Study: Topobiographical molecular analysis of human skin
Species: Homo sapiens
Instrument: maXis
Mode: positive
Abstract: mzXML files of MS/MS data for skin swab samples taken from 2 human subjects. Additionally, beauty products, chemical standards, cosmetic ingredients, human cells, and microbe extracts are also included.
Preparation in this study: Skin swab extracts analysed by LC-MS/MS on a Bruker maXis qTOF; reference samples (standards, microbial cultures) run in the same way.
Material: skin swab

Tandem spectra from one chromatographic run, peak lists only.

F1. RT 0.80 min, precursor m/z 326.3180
# S (>50%)
285.2806
# M (15-50%)
286.2819; 95.0841; 303.2886
# W (<15%)
127.1483; 287.2864; 103.0743; 123.1157; 304.2926; 187.1684; 125.0982; 267.2690; 249.2573; 191.1791; 125.1303; 241.2247; 310.1241

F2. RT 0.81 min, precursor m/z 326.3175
# S (>50%)
285.2792
# M (15-50%)
303.2906; 267.2685; 286.2815
# W (<15%)
153.1256; 249.2556; 109.1008; 95.0860; 145.1240; 123.1212; 180.0663; 111.1167; 219.2242; 269.2744; 187.1660; 159.1473; 193.1938; 201.1753

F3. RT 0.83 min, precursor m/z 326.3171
# S (>50%)
285.2782
# M (15-50%)
286.2814; 303.2901; 267.2689
# W (<15%)
268.2732; 109.0991; 123.1176; 287.2852; 97.1034; 149.1357; 199.1697; 265.2538

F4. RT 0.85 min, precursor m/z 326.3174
# S (>50%)
285.2790
# M (15-50%)
303.2895; 286.2802
# W (<15%)
267.2683; 109.1002; 123.1168; 268.2675; 125.1325; 111.1160; 201.1842; 167.1769; 247.2493; 137.1369; 159.1377

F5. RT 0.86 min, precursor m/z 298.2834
# S (>50%)
257.2471
# M (15-50%)
275.2577; 258.2520; 239.2364
# W (<15%)
109.0989; 95.0869; 276.2595; 139.1141; 177.0933; 141.1628; 103.0748

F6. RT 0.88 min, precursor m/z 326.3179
# S (>50%)
285.2790
# M (15-50%)
303.2871; 267.2687; 286.2831
# W (<15%)
265.2537; 109.0996; 304.2921; 123.1140; 268.2682; 287.2859; 111.1169; 137.1349; 163.1475

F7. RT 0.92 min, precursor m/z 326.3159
# S (>50%)
285.2784
# M (15-50%)
286.2820
# W (<15%)
303.2888; 267.2655; 111.1155; 287.2846; 247.2384; 109.1008; 201.1781; 123.1155; 229.2145

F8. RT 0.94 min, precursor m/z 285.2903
# S (>50%)
103.0755
# M (15-50%)
97.0630; 107.0843; 117.0905; 139.1101; 187.1680; 125.0963; 135.1168; 145.1200; 243.2282; 136.1183; 195.1748; 95.0840; 111.0797; 181.1566; 109.0969; 201.1828; 137.1331

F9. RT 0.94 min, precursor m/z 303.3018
# S (>50%)
285.2792
# M (15-50%)
286.2845
# W (<15%)
187.1692; 260.2553; 99.1177; 96.0890; 129.0932; 285.3266; 121.1000; 183.0909; 261.2377; 282.9003; 89.0602; 130.0618; 139.1511; 201.9317; 204.8921; 271.0521

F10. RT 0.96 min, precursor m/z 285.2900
# S (>50%)
103.0753; 135.1170; 149.1315; 111.0810; 121.1032; 125.0964; 215.1992
# M (15-50%)
173.1542; 187.1680; 181.1573; 201.1831; 177.1665; 107.0862; 229.2144; 117.0914; 159.1379; 265.2504; 131.1043

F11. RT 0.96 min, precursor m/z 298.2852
# S (>50%)
257.2470
# M (15-50%)
275.2587; 258.2519; 239.2380
# W (<15%)
103.0758; 276.2635; 95.0841; 117.0878; 259.2483; 137.1299; 121.1022; 149.1368

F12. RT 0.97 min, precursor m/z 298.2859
# S (>50%)
257.2477
# M (15-50%)
275.2589; 258.2504; 239.2373
# W (<15%)
276.2606; 240.2404; 123.1148

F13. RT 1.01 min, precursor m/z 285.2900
# S (>50%)
103.0748; 139.1105; 167.1414; 111.0808; 153.1256; 125.0950; 135.1165; 117.0897; 247.2425; 107.0842; 149.1315; 163.1471; 201.1846; 157.1221; 243.2319; 177.1638
# M (15-50%)
209.1906; 229.2145

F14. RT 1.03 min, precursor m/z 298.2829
# S (>50%)
257.2469
# M (15-50%)
275.2578; 239.2362; 258.2488
# W (<15%)
103.0761; 276.2623; 109.1024; 123.1174; 96.0895; 153.1248; 187.1680

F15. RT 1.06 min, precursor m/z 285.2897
# S (>50%)
243.2330; 173.1530; 187.1707; 131.1059; 135.1169; 103.0753; 95.0855; 163.1466; 107.0863; 265.2513; 117.0913; 101.0619; 125.0953; 97.0614; 191.1820; 195.1714; 153.1282
# M (15-50%)
139.1121

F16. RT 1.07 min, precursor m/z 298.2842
# S (>50%)
257.2470
# M (15-50%)
275.2570; 239.2365; 258.2523
# W (<15%)
103.0742; 221.2261; 240.2408; 276.2605; 259.2491; 95.0845; 131.1069; 173.1497

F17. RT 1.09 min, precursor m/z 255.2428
# S (>50%)
103.0747
# M (15-50%)
187.1665; 117.0899; 135.1143; 215.2037; 111.1148; 131.1063; 159.1372; 173.1531; 217.0366; 163.1466; 219.2089; 149.1327; 139.1125; 201.1867; 237.2213; 220.2114; 155.1471

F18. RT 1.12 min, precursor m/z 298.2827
# S (>50%)
257.2477
# M (15-50%)
275.2590; 258.2503; 239.2369
# W (<15%)
276.2608; 109.1013; 187.1660; 163.1482; 221.2273; 111.1139

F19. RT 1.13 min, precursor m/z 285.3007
# S (>50%)
125.0948; 187.1672; 201.1861; 97.0639; 135.1188; 117.0911; 109.1017; 103.0756; 111.0793; 215.1999
# M (15-50%)
153.1272; 139.1101; 177.1611; 149.1311; 159.1360; 111.1161; 167.1407; 181.1606

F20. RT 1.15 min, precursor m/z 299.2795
# S (>50%)
257.2475
# M (15-50%)
275.2557; 258.2495; 239.2365
# W (<15%)
276.2624; 103.0756; 240.2419; 109.1007

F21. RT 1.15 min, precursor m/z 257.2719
# S (>50%)
103.0767; 153.1268; 117.0905; 187.1691; 135.1163; 125.0946; 219.2114
# M (15-50%)
131.1068; 159.1401; 109.1021; 121.1024; 181.1553; 167.1419; 237.2173; 97.0626; 139.1110; 149.1297; 238.2243

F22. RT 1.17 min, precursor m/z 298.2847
# S (>50%)
257.2471
# M (15-50%)
239.2372; 275.2581; 258.2501

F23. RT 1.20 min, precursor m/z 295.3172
# S (>50%)
257.2473
# M (15-50%)
275.2557
# W (<15%)
239.2387; 95.0862; 103.0751; 181.1591; 109.1006; 123.1172; 187.1681; 117.0891; 89.0583; 238.2478; 256.7741; 111.1148; 159.1383; 163.1577; 106.9772; 152.9264

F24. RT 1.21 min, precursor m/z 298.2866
# S (>50%)
257.2472
# M (15-50%)
275.2578
# W (<15%)
258.2508; 239.2372; 240.2396; 276.2586

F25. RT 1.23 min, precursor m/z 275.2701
# S (>50%)
257.2477
# M (15-50%)
258.2512
# W (<15%)
126.0996; 135.1021; 213.9401; 146.1197; 169.1337; 195.1748; 153.1199; 233.2082; 115.0749; 125.0925; 179.0593; 257.1566; 135.0448; 158.9141; 238.2203; 103.0736

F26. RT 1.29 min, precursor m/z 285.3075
# S (>50%)
97.1001; 103.0750; 149.1307; 159.1406; 191.1779; 131.1057; 247.2393; 125.0973; 229.2190; 107.0836; 109.1024; 111.0788; 243.2323; 117.0896
# M (15-50%)
187.1658; 135.1163; 154.1301; 265.2491

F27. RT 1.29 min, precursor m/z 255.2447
# S (>50%)
103.0753; 131.1079; 117.0916
# M (15-50%)
153.1255; 95.0891; 145.1206; 121.1028; 173.1533; 215.1995; 167.1407; 213.9213; 163.1458; 101.0629; 139.1466; 95.0646; 127.1085; 135.1169; 111.0790

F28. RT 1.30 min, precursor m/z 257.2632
# S (>50%)
103.0762; 111.0808; 167.1449
# M (15-50%)
173.1544; 187.1689; 159.1348; 115.0754; 109.1012; 139.1120; 181.1564; 145.1228; 215.2011; 149.1320; 101.0590; 117.0916; 153.1305; 125.0947; 97.1005

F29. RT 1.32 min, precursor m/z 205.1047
# S (>50%)
188.0712
# M (15-50%)
146.0604; 189.0727
# W (<15%)
118.0669; 147.0630; 142.0674; 143.0726; 115.0544; 145.9375; 131.0697; 171.0576; 144.0809; 144.0434; 159.0892; 146.9669; 165.0756; 117.0549; 118.9458

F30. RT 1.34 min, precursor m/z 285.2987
# S (>50%)
201.1833; 159.1348; 135.1154; 103.0753; 247.2439; 163.1474; 219.1948; 215.1987; 173.1535; 117.0903
# M (15-50%)
121.1023; 153.1265; 195.1756; 101.0603; 187.1755; 188.1715; 139.1129; 191.1622

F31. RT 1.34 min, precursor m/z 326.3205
# S (>50%)
285.2782
# M (15-50%)
303.2879; 286.2805
# W (<15%)
267.2680; 109.0994

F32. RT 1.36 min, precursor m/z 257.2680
# S (>50%)
103.0748; 125.0964; 131.1076
# M (15-50%)
135.1170; 123.1184; 173.1527; 109.1037; 215.1999; 163.0747; 177.1516; 201.1823; 187.1690; 129.0904; 145.1214; 195.1747; 219.2162; 107.0852; 117.0917

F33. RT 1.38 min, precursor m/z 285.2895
# S (>50%)
103.0745; 201.1876; 159.1362; 131.1058; 153.1268; 243.2351; 137.1304
# M (15-50%)
107.0858; 117.0913; 111.0788; 215.2010; 139.1104; 177.1618; 135.1136; 97.1041; 111.1156; 101.0577; 125.0951

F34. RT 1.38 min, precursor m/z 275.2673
# S (>50%)
257.2464
# M (15-50%)
258.2508
# W (<15%)
103.0742; 111.0801; 149.1320; 160.0163; 264.0958; 95.0838; 239.2431; 101.0629; 101.0989; 177.1700; 201.1851; 205.0970; 223.0321; 256.2297; 259.2556; 93.0708

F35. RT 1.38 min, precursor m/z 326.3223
# S (>50%)
285.2789
# M (15-50%)
267.2684; 286.2817; 303.2890
# W (<15%)
304.2929; 97.1002; 123.1172; 305.2971; 151.1484; 215.1963

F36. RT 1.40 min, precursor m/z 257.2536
# S (>50%)
103.0772; 125.0955; 219.2124; 117.0902
# M (15-50%)
145.1218; 159.1400; 131.1074; 177.1610; 149.1292; 101.0610; 135.1160; 201.1847; 237.2148; 107.0843; 187.1658; 215.1938; 115.0766; 157.1247

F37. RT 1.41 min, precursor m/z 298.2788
# S (>50%)
257.2469
# M (15-50%)
275.2574; 258.2515
# W (<15%)
239.2362; 276.2628; 103.0749; 109.1008; 95.0879; 259.2517

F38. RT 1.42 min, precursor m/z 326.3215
# S (>50%)
285.2785
# M (15-50%)
303.2885; 286.2832
# W (<15%)
267.2672; 304.2889; 187.1698; 103.0739

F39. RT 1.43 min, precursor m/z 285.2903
# S (>50%)
103.0758; 117.0901; 97.1014; 149.1309; 201.1882; 173.1529; 215.1995; 153.1266; 95.0845; 233.2076; 131.1050; 143.1049; 187.1688
# M (15-50%)
111.0805; 135.1151; 247.2433; 121.0986; 125.0984

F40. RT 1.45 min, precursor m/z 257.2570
# S (>50%)
103.0745; 117.0918
# M (15-50%)
201.1839; 109.1019; 149.1317; 111.1173; 163.1490; 135.1176; 111.0801; 153.1286; 95.0857; 145.1207; 181.1613; 215.2025; 219.2049; 173.1503; 139.1107; 167.1396

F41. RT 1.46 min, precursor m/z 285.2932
# S (>50%)
103.0760; 149.1327
# M (15-50%)
125.0942; 215.2002; 117.0912; 195.1752; 97.0669; 248.2451; 95.0854; 167.1409; 201.1889; 121.1020; 243.2294; 115.0749; 153.1286; 229.2128; 191.1753; 209.1889

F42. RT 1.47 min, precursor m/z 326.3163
# S (>50%)
285.2789
# M (15-50%)
303.2894; 286.2816; 267.2690
# W (<15%)
304.2897; 266.2552; 95.0847

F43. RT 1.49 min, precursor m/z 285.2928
# S (>50%)
103.0768; 153.1255; 117.0926; 173.1515; 139.1116; 115.0753; 163.1456; 125.0956; 187.1685; 109.1011
# M (15-50%)
247.2404; 215.1992; 229.2148; 111.1168; 145.1196; 149.1321; 201.1821; 111.0811

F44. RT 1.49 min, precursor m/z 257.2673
# S (>50%)
103.0752; 117.0892
# M (15-50%)
139.1123; 145.1181; 219.2109; 97.1031; 125.0938; 163.1490; 237.2231; 149.1356; 173.1512; 201.1838; 111.0779; 111.1177; 177.1620; 131.1102; 238.2207; 129.1307

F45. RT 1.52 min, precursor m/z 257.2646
# S (>50%)
103.0750; 135.1163; 117.0902; 145.1238; 159.1366
# M (15-50%)
237.2200; 107.0831; 187.1682; 111.0796; 131.1075; 219.2081; 153.1276; 188.1741; 149.1298; 167.1427; 201.1850; 95.0853; 101.0603

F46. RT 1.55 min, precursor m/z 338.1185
# S (>50%)
257.2430; 311.0627; 301.9711; 239.2378
# M (15-50%)
336.2237; 336.2358

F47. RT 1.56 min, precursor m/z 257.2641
# S (>50%)
103.0749; 201.1847; 187.1690; 139.1105; 117.0915; 97.0991; 181.1590; 111.1161; 219.2104; 101.0578
# M (15-50%)
145.1209; 173.1547; 215.1957; 125.0957; 135.1163; 149.1340; 237.2247; 121.0452

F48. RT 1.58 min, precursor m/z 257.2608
# S (>50%)
103.0750; 131.1068; 117.0912
# M (15-50%)
159.1360; 201.1850; 187.1695; 139.1112; 121.1013; 237.2182; 219.2067; 163.1488; 149.1323; 195.1774; 95.0864; 109.1006; 153.1284; 167.1422; 191.1623

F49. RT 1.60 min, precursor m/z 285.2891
# S (>50%)
103.0746; 149.1324; 125.0961; 121.1018; 187.1687; 247.2415; 139.1119; 131.1072; 181.1589; 107.0842; 191.1797; 167.1427; 117.0893; 201.1842
# M (15-50%)
173.1532; 163.1446; 159.1405; 135.1168

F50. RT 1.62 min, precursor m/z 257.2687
# S (>50%)
131.1054; 135.1150; 219.2082; 125.0972; 173.1530
# M (15-50%)
103.0755; 109.1012; 159.1358; 111.0825; 117.0891; 153.1252; 163.1504; 139.1092; 101.0618; 187.1688; 215.1985; 121.0998; 177.1593

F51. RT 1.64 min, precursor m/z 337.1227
# S (>50%)
239.2446; 191.1789; 303.2404; 249.9890; 180.1756; 220.8993; 335.1530; 105.0285; 209.0163; 281.0273; 335.1118; 257.2424

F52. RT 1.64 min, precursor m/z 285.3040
# S (>50%)
103.0765; 243.2297
# M (15-50%)
187.1664; 201.1852; 163.1499; 145.1234; 177.1625; 167.1428; 233.2122; 97.1034; 131.1066; 229.2193; 153.1288; 265.2538; 125.1332; 101.0589; 117.0898; 173.1551

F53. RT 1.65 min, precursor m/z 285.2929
# S (>50%)
247.2401; 135.1151; 103.0759; 117.0910; 173.1511
# M (15-50%)
201.1834; 115.0769; 109.1002; 139.1110; 131.1076; 181.1589; 145.1214; 163.1466; 121.0989; 159.1356; 123.1170; 107.0861; 111.0801

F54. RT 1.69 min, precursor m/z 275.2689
# S (>50%)
257.2474
# M (15-50%)
258.2508
# W (<15%)
135.1143; 228.2163; 271.2680; 132.1036; 103.0755; 201.1893; 259.2843; 121.1000; 143.1000; 91.0563; 104.0771; 259.2471; 154.1296; 188.1670; 230.0009; 98.1048

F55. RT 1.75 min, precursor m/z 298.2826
# S (>50%)
257.2472
# M (15-50%)
275.2572; 239.2371; 258.2523
# W (<15%)
103.0761; 109.1027; 289.2749; 97.1006; 276.2612; 117.0918

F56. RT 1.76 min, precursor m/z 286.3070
# S (>50%)
149.1305; 117.0911; 103.0744; 201.1825; 243.2313; 173.1541; 107.0846; 121.0996; 139.1102; 215.1990; 177.1676
# M (15-50%)
95.0872; 265.2530; 135.1176; 187.1660; 284.2955; 109.1000; 145.1228

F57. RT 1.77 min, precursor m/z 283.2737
# S (>50%)
215.1989; 247.2408; 201.1830; 103.0756; 125.0965; 149.1320; 163.1432; 173.1522; 97.1001; 139.1095
# M (15-50%)
121.0988; 187.1737; 249.2452; 145.1276; 167.1460; 177.1594; 195.1846; 143.1069

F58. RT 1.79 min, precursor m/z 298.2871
# S (>50%)
257.2472
# M (15-50%)
275.2575; 258.2511
# W (<15%)
239.2354; 276.2612; 123.1171; 221.2283

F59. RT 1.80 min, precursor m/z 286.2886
# S (>50%)
201.1841; 103.0757; 215.1972; 117.0895; 111.0792; 115.0763; 229.2114; 135.1148; 230.2150; 159.1351
# M (15-50%)
187.1682; 121.1001; 265.2504; 109.1016; 97.1017; 247.2444; 205.1847; 188.1725

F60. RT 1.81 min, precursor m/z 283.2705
# S (>50%)
103.0742; 135.1145; 167.1402; 125.0961; 215.1983; 137.1321; 139.1124; 265.2526; 173.1537
# M (15-50%)
163.1496; 95.0833; 153.1268; 187.1702; 247.2427; 111.0813; 268.0425; 181.1591; 191.1904
